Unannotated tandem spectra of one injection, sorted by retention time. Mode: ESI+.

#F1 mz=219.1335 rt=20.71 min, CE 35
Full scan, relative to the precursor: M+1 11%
131.994/0.43 173.111/0.80 200.998/1.00

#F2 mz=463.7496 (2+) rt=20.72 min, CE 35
215.039/0.03 356.900/1.00 454.935/0.08 712.413/0.11 713.422/0.03

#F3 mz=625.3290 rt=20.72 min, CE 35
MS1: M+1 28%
229.075/0.02 242.088/0.03 267.253/0.05 284.214/0.04 397.274/0.08 470.267/0.08 589.360/0.03 590.462/0.03 607.386/1.00 608.432/0.39

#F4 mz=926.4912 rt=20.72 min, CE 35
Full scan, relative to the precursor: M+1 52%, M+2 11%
355.225/0.15 451.432/0.07 469.289/0.16 647.477/0.10 665.402/0.74 666.436/0.13 683.461/1.00 712.521/0.78 908.473/0.45 909.491/0.21

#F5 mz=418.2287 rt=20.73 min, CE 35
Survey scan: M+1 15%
215.072/0.05 218.159/0.12 243.044/0.37 248.071/0.07 299.136/0.21 300.187/0.05 314.136/0.27 383.330/0.04 400.246/1.00 401.240/0.68

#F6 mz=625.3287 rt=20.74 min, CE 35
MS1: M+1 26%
229.125/0.02 267.140/0.04 284.108/0.03 324.065/0.02 397.265/0.07 470.253/0.07 589.306/0.04 590.388/0.04 607.387/1.00 608.356/0.33

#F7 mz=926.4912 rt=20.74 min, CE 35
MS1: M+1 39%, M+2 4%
355.296/0.15 451.412/0.09 469.369/0.13 647.415/0.12 665.410/0.71 666.389/0.14 683.454/1.00 712.410/0.85 908.519/0.43 909.518/0.21

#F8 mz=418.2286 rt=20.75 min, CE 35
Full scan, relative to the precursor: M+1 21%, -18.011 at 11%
215.139/0.09 218.161/0.13 243.074/0.45 248.169/0.07 299.104/0.17 300.167/0.06 314.168/0.35 383.257/0.06 400.236/1.00 401.197/0.75

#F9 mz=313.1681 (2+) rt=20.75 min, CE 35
211.071/0.02 284.112/0.07 304.272/1.00 324.029/0.04 397.309/0.03

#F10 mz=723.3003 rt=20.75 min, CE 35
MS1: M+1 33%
219.226/1.00 463.807/0.37 526.307/0.17 608.498/0.25 617.063/0.32 661.957/0.16 687.322/0.29 704.342/0.73 705.488/0.56 706.620/0.19

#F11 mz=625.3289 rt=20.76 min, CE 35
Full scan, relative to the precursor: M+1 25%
249.151/0.03 267.147/0.04 284.125/0.04 397.319/0.06 470.260/0.07 579.344/0.02 589.394/0.04 590.420/0.03 607.388/1.00 608.355/0.34

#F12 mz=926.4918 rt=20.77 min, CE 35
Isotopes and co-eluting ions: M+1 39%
355.183/0.14 469.344/0.14 569.350/0.11 647.467/0.15 665.435/0.78 666.445/0.13 683.550/1.00 712.409/0.79 908.580/0.42 909.597/0.14

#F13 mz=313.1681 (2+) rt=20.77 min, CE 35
284.132/0.06 304.290/1.00 324.043/0.03 397.276/0.02

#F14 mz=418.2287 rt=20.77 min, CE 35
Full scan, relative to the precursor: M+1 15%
146.945/0.06 215.127/0.09 218.079/0.18 243.140/0.64 248.181/0.06 299.106/0.21 300.207/0.07 314.041/0.48 400.236/1.00 401.214/0.95

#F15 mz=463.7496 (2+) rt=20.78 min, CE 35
357.075/1.00 455.183/0.07 712.495/0.09 713.469/0.06

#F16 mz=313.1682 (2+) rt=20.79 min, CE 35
284.100/0.06 304.279/1.00 324.085/0.04 397.231/0.03

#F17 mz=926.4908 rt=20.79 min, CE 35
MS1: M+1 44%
569.402/0.16 665.444/0.43 666.461/0.67 683.484/0.85 684.549/1.00 712.444/0.58 713.519/0.87 908.805/0.23 909.590/0.64 910.575/0.15

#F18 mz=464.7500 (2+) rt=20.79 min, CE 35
215.084/0.02 356.995/1.00 357.782/0.05 455.073/0.07 712.468/0.08 713.437/0.06

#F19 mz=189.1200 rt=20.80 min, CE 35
86.022/1.00 143.052/0.16 160.858/0.04 171.005/0.20

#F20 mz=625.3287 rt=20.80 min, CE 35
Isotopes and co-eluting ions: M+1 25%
249.125/0.03 267.153/0.03 398.356/0.04 470.250/0.02 471.301/0.06 590.272/0.04 591.378/0.04 608.395/1.00 609.366/0.28 610.433/0.02

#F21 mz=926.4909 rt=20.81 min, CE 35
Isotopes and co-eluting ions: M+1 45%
355.244/0.17 665.467/0.73 666.453/0.52 683.439/1.00 684.435/0.74 712.447/0.84 713.526/0.49 908.576/0.38 909.489/0.49 910.552/0.22

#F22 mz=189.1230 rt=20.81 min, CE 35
85.902/1.00 143.057/0.16 160.875/0.05 171.005/0.16

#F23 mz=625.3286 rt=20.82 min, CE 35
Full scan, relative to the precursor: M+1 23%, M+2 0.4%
267.189/0.02 268.267/0.02 397.312/0.04 398.317/0.05 470.336/0.02 471.313/0.07 590.334/0.02 608.392/1.00 609.410/0.30

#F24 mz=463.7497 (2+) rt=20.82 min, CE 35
215.099/0.03 356.990/1.00 357.815/0.05 455.151/0.07 712.419/0.09 713.451/0.06

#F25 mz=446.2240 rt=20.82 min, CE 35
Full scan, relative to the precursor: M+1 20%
225.029/0.16 242.107/1.00 285.056/0.12 299.251/0.11 313.179/0.22 371.261/0.14 411.348/0.10 427.418/0.18 428.255/0.73 429.372/0.21

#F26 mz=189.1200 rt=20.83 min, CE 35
85.935/1.00 143.045/0.13 171.025/0.15

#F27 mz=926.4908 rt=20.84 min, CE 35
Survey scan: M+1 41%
355.259/0.21 665.439/0.65 666.432/0.66 683.494/0.99 684.535/1.00 712.440/0.76 713.442/0.73 908.634/0.29 909.638/0.75 910.578/0.29

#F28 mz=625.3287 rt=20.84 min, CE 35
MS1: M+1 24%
267.167/0.02 397.257/0.02 398.293/0.04 471.303/0.05 580.457/0.02 590.395/0.03 591.428/0.04 608.395/1.00 609.382/0.25

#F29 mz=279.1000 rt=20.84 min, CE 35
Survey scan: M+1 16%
115.998/0.21 136.087/0.08 149.828/0.09 165.995/0.43 198.906/0.05 215.178/0.12 261.065/1.00 262.122/0.40 269.864/0.16 272.810/0.08

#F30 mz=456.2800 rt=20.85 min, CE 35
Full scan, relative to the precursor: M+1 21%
217.162/0.12 244.148/1.00 342.242/0.05 370.375/0.06 372.168/0.06 420.304/0.12 425.677/0.08 438.252/0.41 439.398/0.10 447.075/0.15

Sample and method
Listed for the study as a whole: food metagenome, blank sample
Instrument: LTQ-FT (Thermo Fisher Scientific)
Sample: organism: food metagenome; food: Natto
Data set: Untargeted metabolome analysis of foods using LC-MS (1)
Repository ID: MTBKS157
